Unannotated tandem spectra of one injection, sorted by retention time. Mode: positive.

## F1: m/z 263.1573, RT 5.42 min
90.0580	33
132.0818	100

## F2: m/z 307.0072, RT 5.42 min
90.0580	30
132.0818	100

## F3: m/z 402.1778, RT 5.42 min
44.0495	21
73.0300	5
90.0580	100
133.0495	5
133.8612	5
361.3918	5

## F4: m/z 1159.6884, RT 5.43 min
156.9391	50
170.0380	50
173.8600	50
179.0347	50
191.1085	50
192.0636	50
295.7595	100
358.9408	100
953.8015	100
956.6204	100

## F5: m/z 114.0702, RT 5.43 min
41.0414	5
43.0312	19
44.0513	100
58.0702	5
68.0542	5
82.9282	5
86.0699	5
96.0588	5
109.9991	5
114.0733	5

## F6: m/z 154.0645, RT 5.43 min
44.0513	100
52.0816	100
65.0812	100
66.0907	100
68.0948	100
74.9446	100
83.0127	100
89.9245	100
96.0450	100
111.0984	100

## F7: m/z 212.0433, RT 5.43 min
43.0543	20
44.0541	20
45.0361	20
51.0322	20
88.9503	20
98.9773	100
127.0476	40
152.0201	40
166.0552	20
170.0248	20

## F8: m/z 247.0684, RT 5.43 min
98.9871	100

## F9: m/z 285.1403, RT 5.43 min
98.9871	29
136.0519	100
154.0647	21

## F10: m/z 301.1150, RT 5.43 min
90.0551	5
114.0718	5
126.0421	10
132.0816	10
136.0519	87
152.0271	39
154.0630	16
160.9215	5
170.0358	100
265.0889	10

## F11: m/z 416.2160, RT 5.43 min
136.0519	36
154.0647	100
170.0395	9
223.1275	6
249.9976	8

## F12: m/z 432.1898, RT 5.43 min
152.0271	8
154.0612	5
170.0358	100
265.0843	7
283.0998	7

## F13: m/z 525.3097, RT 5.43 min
132.0816	100
170.0377	5
263.1544	23

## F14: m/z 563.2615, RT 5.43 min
132.0816	10
170.0377	100
263.1566	5
283.0927	25
301.1073	35
378.1452	14
396.1539	9
414.1696	11

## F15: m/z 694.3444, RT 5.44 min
170.0377	78
283.0951	5
301.1146	100
414.1610	15
432.1942	28
563.2574	6

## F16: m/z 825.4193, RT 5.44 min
170.0377	9
301.1097	27
432.1884	100
563.2607	22

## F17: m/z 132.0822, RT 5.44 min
43.0312	43
44.0532	100
90.0578	12

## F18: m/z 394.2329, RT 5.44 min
132.0800	100
186.9232	5
228.9846	5
301.9908	5

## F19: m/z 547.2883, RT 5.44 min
154.0630	100
170.0377	28
267.1109	15
285.1347	58
306.0265	14
324.0419	15
362.1690	9
380.1812	11
398.0863	14
398.1873	12

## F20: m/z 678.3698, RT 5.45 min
132.0784	6
154.0630	32
170.0377	18
285.1394	100
324.0419	6
398.0751	8
416.0966	14
416.2085	15
529.1520	11
547.1641	16

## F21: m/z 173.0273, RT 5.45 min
40.9640	8
70.0665	100
80.9754	4
86.0661	4
98.9872	33

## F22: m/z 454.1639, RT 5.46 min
156.0844	6
192.0206	100
316.1422	13
323.0815	23

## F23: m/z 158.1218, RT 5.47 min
58.0671	24
71.0511	4
73.0312	4
74.0616	6
84.0816	100
85.0898	18
86.1000	10
98.0999	8
116.0755	21
158.1226	69

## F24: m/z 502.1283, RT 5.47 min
140.0231	41
151.0533	14
155.0311	65
183.0300	26
212.0524	13
243.0540	46
245.0695	20
258.0637	100
324.0626	31
399.0941	56

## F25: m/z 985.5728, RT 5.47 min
164.1774	4
176.0087	4
251.0746	4
258.2173	4
289.8508	4
347.7610	4
371.9702	4
809.4895	6
867.1811	6
985.5762	100

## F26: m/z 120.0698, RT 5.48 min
56.0512	100
57.0351	15
74.0628	20

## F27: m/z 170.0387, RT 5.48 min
56.0512	100
57.0361	8
74.0616	22
83.0628	7
96.0727	6
124.0919	17

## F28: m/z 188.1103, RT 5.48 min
84.0468	100
85.0301	4
130.0545	14

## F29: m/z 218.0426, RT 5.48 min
54.9863	4
56.0502	7
56.9651	11
71.9542	4
72.9603	9
84.0816	38
85.0314	25
86.9130	7
98.9760	100
113.9879	29

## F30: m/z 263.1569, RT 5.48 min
90.0566	33
132.0818	100

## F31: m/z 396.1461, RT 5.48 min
90.0579	7
113.9909	6
132.0801	23
189.0256	100
207.0357	5
233.0541	7

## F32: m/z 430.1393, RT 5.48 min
153.9829	12
189.0217	100
207.0397	12
210.0271	19
211.1263	19
233.0541	19
249.0345	19
255.0361	25
267.0446	61
311.0851	19

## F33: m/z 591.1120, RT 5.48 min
54.0173	9
143.8505	9
152.0377	9
174.9326	9
185.0987	9
267.0561	18
384.0030	46
428.0182	46
472.0486	100
547.0793	28

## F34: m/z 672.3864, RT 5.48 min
104.1121	20
195.9845	40
243.1022	40
371.1711	80
442.2476	40
470.2549	60
472.0486	40
531.2108	40
541.2733	100
612.1272	40

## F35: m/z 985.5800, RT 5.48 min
109.9830	8
133.9164	8
145.0142	8
146.8835	8
178.8466	8
193.9966	8
195.9825	8
197.9767	8
371.1846	16
985.5850	100

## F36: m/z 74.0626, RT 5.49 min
41.0261	10
42.0341	21
43.0230	21
44.0513	15
45.0362	15
45.9709	5
54.0121	10
56.0512	100
57.0340	76
59.0381	26

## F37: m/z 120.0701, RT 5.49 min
56.0512	100
57.0350	14
74.0628	17

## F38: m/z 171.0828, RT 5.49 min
42.0405	5
44.0495	5
46.0662	5
54.9123	5
56.0512	19
83.0640	10
84.0467	100
94.0625	10
110.0803	10
125.0879	14

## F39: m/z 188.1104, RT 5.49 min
84.0467	100
85.0301	5
130.0528	11

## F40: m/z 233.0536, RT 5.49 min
56.9682	9
67.9870	9
70.0665	56
72.9615	54
84.0583	9
85.0327	9
86.0374	9
113.9893	100
128.0540	9
130.9535	9

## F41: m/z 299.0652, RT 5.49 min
153.9811	100
211.0078	33

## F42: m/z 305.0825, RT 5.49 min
62.9840	7
120.0070	36
164.0350	100

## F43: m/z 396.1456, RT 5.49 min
120.0055	5
164.0368	21
189.0255	100
207.0376	7
233.0475	6

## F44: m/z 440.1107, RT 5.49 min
120.0055	13
164.0350	34
189.0235	18
232.9917	45
251.0032	42
277.0228	100
308.0238	37
321.0487	59
352.0563	25
396.0843	30

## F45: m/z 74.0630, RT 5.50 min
41.0045	8
42.0377	25
43.0193	42
44.0513	33
45.0343	42
53.0169	17
56.0523	100
57.0372	42
59.0414	17
74.0652	17

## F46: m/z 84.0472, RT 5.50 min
41.0387	33
42.0368	79
43.0525	25
44.0150	7
47.0038	7
54.0348	8
55.0571	8
56.0512	100
68.0833	8
84.0467	25

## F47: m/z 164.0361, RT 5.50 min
62.9828	100

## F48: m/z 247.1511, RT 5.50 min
60.0565	11
70.0665	100
112.0888	17
115.0888	26
116.0739	52
130.1025	10
142.0893	24
144.1067	10
175.1278	41
188.0992	50

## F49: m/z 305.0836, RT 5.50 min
62.9828	6
120.0055	35
164.0350	100

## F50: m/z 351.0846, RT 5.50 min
120.0070	51
164.0332	100

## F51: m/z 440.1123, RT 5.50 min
120.0070	10
164.0314	48
211.0118	20
232.9917	49
251.0032	25
277.0205	100
308.0238	36
321.0462	57
352.0589	39
396.0871	25

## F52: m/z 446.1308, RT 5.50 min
120.0070	5
164.0350	100
305.0785	16

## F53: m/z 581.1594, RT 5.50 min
164.0350	100
305.0810	41
396.0815	10
418.0630	12
440.1043	25
462.0893	40
581.1587	24

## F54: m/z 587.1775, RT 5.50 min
164.0332	19
305.0810	28
446.1275	100
587.1777	4

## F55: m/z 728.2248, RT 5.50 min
164.0350	7
305.0859	9
446.1275	100
587.1674	13
609.1541	5

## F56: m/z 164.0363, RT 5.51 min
62.9839	100

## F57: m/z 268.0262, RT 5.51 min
62.9850	16
117.9925	7
118.9976	15
141.9887	100
160.0047	7

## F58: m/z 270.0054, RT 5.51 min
104.9957	7
128.9572	100

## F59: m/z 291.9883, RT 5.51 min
128.9556	100
134.0203	10

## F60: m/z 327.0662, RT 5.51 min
128.9556	12
141.9887	100
159.9993	8
239.0063	11

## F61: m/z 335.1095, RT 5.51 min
40.9846	13
54.0347	13
62.9003	13
94.9778	27
100.9868	13
128.9620	27
134.0220	40
141.9887	53
203.0609	100
317.0971	81

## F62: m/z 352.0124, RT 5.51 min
128.9572	100

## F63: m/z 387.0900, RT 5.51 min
62.9817	4
120.0070	15
128.9572	7
164.0349	100

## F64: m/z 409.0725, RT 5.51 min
120.0023	12
128.9588	12
134.0252	12
141.9904	75
164.0331	76
186.0193	12
239.0063	100
257.0123	17
283.0383	21
321.0107	32

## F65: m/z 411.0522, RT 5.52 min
104.9972	6
128.9572	100
164.0349	8
165.0372	20
237.9906	5
239.0063	6
247.0090	5
260.9930	10
270.0035	5
305.0169	32

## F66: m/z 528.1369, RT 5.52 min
120.0070	5
128.9620	7
164.0349	70
283.0288	5
305.0831	100
327.0568	5
340.8942	7
341.9069	7
387.0958	16
446.1301	69

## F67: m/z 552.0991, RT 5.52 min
128.9588	26
164.0349	48
274.9284	26
345.9675	64
349.0511	66
385.9491	65
402.0385	34
411.0550	34
446.0618	43
490.0980	100

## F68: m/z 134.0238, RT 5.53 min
41.0009	86
41.9567	86
43.0009	86
52.9013	86
58.9162	86
62.9851	86
66.9516	100
116.8900	100
121.8539	100
125.0581	100

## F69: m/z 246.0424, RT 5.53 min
62.9829	62
120.0071	100
164.0351	56

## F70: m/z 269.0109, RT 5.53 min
104.9958	100

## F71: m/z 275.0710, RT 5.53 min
104.9958	20
120.0055	5
128.9573	100
164.0351	8

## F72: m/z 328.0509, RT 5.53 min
62.9829	10
120.0055	42
164.0351	100

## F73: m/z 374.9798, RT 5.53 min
128.9573	100
164.0369	4

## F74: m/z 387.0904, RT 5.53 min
120.0071	18
128.9589	56
164.0351	100

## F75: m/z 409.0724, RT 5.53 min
62.9840	10
78.9597	10
104.9915	10
128.9637	15
134.0205	100
141.9905	15
164.0351	49
239.0087	48
245.0584	21
321.0160	21

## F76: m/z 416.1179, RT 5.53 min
100.8965	4
120.0040	4
128.9573	100
129.9615	4
134.0254	6
164.0351	19
247.9599	71
265.9685	9
291.9840	53
353.9231	6

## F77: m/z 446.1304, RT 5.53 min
62.9817	8
104.9958	8
120.0009	8
121.0593	8
124.8727	15
128.9573	100
164.0333	76
247.9599	15
292.9742	15
305.0835	15

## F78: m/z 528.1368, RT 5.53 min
104.9944	32
128.9573	100
164.0423	11
187.0021	11
292.9670	27
316.9373	11
340.8893	11
398.9283	13
480.9540	11
504.8998	11

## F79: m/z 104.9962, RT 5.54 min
41.9922	100
44.0616	100
45.0466	100
45.9814	100
46.9885	100
54.0059	100
61.0879	100
64.8910	100
67.0609	100
68.9091	100

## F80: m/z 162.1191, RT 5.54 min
43.0193	72
44.0495	8
57.0340	21
58.0661	16
59.0749	9
60.0816	100
85.0302	98
102.0944	58
103.0437	67
162.1185	16

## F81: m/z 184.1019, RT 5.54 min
57.0319	6
58.0671	13
59.0749	13
60.0838	26
74.1028	6
85.0315	26
102.0930	100
103.0395	42
125.0252	32
162.1221	13

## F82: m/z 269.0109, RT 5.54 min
104.9959	100

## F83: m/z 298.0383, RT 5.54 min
104.9959	74
134.0222	100

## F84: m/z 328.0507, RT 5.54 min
62.9840	9
120.0087	36
164.0352	100

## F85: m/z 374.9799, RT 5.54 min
128.9574	100

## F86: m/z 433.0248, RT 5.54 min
104.9959	100
187.0023	87
269.0074	4

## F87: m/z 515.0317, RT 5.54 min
104.9959	19
187.0023	78
269.0096	100

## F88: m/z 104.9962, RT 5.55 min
44.0514	86
46.9711	86
47.9977	86
51.0243	86
52.8932	86
54.9290	86
55.9451	86
61.0869	100
78.0408	100
87.0796	100

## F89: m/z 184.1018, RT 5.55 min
40.9515	6
43.0608	6
44.0010	6
44.9335	6
58.0682	7
86.1014	7
98.9859	7
102.0930	100
125.0268	27
146.1572	7

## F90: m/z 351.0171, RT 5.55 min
104.9960	100
187.0024	11

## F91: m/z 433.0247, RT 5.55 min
104.9960	100
187.0024	91

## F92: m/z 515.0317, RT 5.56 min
104.9945	21
187.0024	72
269.0098	100

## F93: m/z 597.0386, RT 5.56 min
104.9945	4
187.0005	14
269.0098	100
433.0195	5

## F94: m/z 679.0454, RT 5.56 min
187.0005	5
269.0098	100
351.0160	12
433.0195	49
515.0339	7

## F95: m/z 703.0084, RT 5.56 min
128.9559	10
269.0121	8
292.9722	100
374.9771	41
456.9895	32
538.9908	14

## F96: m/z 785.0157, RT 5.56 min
128.9591	6
269.0098	6
292.9698	45
374.9771	31
456.9865	63
538.9908	100
621.0054	36
703.0159	5

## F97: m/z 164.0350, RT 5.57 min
62.9852	100

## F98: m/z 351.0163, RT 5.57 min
104.9960	100
187.0024	11

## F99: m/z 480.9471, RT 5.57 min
104.9960	100
128.9575	24
187.0043	14
234.9268	35
316.9327	37
422.9022	4

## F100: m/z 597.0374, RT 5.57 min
187.0024	15
269.0098	100

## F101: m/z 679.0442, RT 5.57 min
187.0005	6
269.0098	100
351.0160	12
433.0224	58
515.0276	8

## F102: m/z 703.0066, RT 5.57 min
128.9575	13
269.0098	12
292.9722	100
374.9771	42
433.0224	7
456.9835	33
538.9875	13

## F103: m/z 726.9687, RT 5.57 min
128.9559	14
269.0075	12
292.9698	47
316.9327	30
374.9826	20
398.9401	61
456.9805	15
480.9485	100
562.9518	62
644.9557	14

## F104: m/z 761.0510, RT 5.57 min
187.0024	6
269.0098	59
351.0160	12
433.0224	100
515.0308	61

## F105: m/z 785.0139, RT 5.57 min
128.9559	5
269.0075	12
292.9698	40
374.9771	36
433.0224	6
456.9865	73
515.0276	6
538.9940	100
620.9984	47
703.0047	7

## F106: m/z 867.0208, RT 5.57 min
187.0005	5
269.0075	10
292.9698	13
374.9771	16
456.9865	29
538.9908	80
621.0019	100
644.9629	4
703.0047	74
785.0114	21

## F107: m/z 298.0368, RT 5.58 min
134.0242	100

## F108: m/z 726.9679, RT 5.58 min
128.9577	18
186.9989	4
269.0057	11
292.9776	6
316.9309	29
398.9409	58
480.9464	100
562.9563	68
644.9642	19

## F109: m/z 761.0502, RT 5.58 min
187.0028	5
269.0080	62
351.0141	12
433.0233	100
515.0286	63

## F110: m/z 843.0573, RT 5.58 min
269.0103	11
351.0141	4
433.0204	40
515.0286	100
597.0353	11
679.0490	5

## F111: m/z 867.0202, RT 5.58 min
269.0126	11
292.9704	9
374.9806	12
433.0204	7
456.9874	25
515.0318	11
538.9918	89
620.9996	100
703.0023	72
785.0169	22

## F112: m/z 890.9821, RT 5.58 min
269.0126	27
292.9680	16
538.9918	32
562.9563	35
620.9996	50
644.9570	79
703.0135	30
726.9805	100
767.9701	30
808.9642	55

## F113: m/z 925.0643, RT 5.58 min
269.0080	11
351.0114	4
433.0204	36
515.0318	100
597.0319	70
679.0453	43
761.0494	16
843.0564	8

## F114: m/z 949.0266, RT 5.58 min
269.0103	8
433.0262	5
456.9874	7
515.0286	6
538.9984	21
620.9926	48
703.0060	90
785.0129	100
867.0305	43
949.0180	5

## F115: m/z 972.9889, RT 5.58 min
269.0034	11
621.0031	17
644.9642	25
703.0098	22
726.9691	43
785.0208	40
808.9802	100
849.9913	21
890.9799	74
972.9967	12

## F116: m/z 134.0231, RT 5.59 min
40.9848	86
48.9645	86
66.0990	86
66.9714	86
71.8901	86
76.0390	86
79.9395	86
87.0772	86
88.0134	86
110.0290	100

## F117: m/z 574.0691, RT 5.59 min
128.9562	10
164.0356	100
246.0414	23
328.0477	87
350.0300	6

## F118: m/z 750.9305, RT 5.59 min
128.9577	21
422.9117	12
504.9173	49
586.9210	100
627.9180	7
668.9244	29

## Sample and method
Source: Homo sapiens
Acquired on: ABI Sciex 6600 TripleTOF
Preparation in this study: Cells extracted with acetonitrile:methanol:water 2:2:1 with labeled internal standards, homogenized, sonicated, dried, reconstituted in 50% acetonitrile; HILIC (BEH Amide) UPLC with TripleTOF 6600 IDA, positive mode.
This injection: strain: MCF-7; material: breast cancer cells; genotype: wild type; sample source: MCF-7 cell; treatment: Wild-type
Study: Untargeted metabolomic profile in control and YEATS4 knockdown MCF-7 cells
